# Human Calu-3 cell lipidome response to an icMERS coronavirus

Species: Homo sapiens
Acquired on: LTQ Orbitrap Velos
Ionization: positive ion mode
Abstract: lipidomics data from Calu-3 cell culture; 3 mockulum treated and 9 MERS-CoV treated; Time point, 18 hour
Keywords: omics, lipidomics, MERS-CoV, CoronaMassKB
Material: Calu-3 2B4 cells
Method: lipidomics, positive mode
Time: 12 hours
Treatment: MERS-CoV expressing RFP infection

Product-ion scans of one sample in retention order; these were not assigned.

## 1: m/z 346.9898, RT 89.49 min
strong (>30%): 329.281
medium (5-30%): 287.216 250.916 203.198 273.305 233.179 319.363 304.950 304.073 221.138 312.197 187.050 289.339 275.190 193.081 299.136 247.114 171.224 318.338 109.090
weak (<5%): 208.842 207.028

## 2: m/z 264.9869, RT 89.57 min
strong (>30%): 222.977 264.987 223.978
medium (5-30%): 224.979 247.242 221.992
weak (<5%): 97.101 95.085 109.101 135.117 149.132 123.116 111.117 163.148 247.973 121.101 241.987 111.081 247.165 151.149 177.164 247.151

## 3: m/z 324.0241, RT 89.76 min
strong (>30%): 306.234 264.225 307.299 265.075
medium (5-30%): 305.336 278.235 267.145 229.042 288.207 180.054 266.227 254.233 289.127 239.029 170.209 243.129 281.780 236.082
weak (<5%): 110.945 191.188 235.218 154.058

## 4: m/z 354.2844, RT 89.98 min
strong (>30%): 102.990 175.003 337.295
medium (5-30%): 336.191 294.317
weak (<5%): 269.125 295.236 267.035 210.109 345.821 227.142 266.176 297.131 273.169 272.008 151.063 166.201 285.085 223.198 162.035 311.072 270.192

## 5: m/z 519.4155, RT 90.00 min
strong (>30%): 501.431 459.340 502.483
medium (5-30%): 461.565 445.474 483.516 431.672 435.136 475.464 437.240 460.822 415.324 387.396 473.749 353.311 434.204 377.239 407.422 487.451 179.048 432.781 477.492

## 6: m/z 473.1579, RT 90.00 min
strong (>30%): 417.219 195.036
medium (5-30%): 361.157 237.083 230.757 158.939
weak (<5%): 93.960

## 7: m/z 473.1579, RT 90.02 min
strong (>30%): 417.192 237.071 455.428
medium (5-30%): 412.917 415.257 194.931 437.457 385.311 391.106 387.980 465.360 456.343
weak (<5%): 399.275 352.963 464.135 427.207 267.145 380.131 334.150 369.055 327.220 162.974

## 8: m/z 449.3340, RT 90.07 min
strong (>30%): 431.434 290.204 389.284 291.228
medium (5-30%): 141.084 142.074 432.341 289.179 367.264 361.351 390.173 329.314 308.329 309.230 85.121 331.329 393.168 321.218 365.064 267.131 317.328 403.471
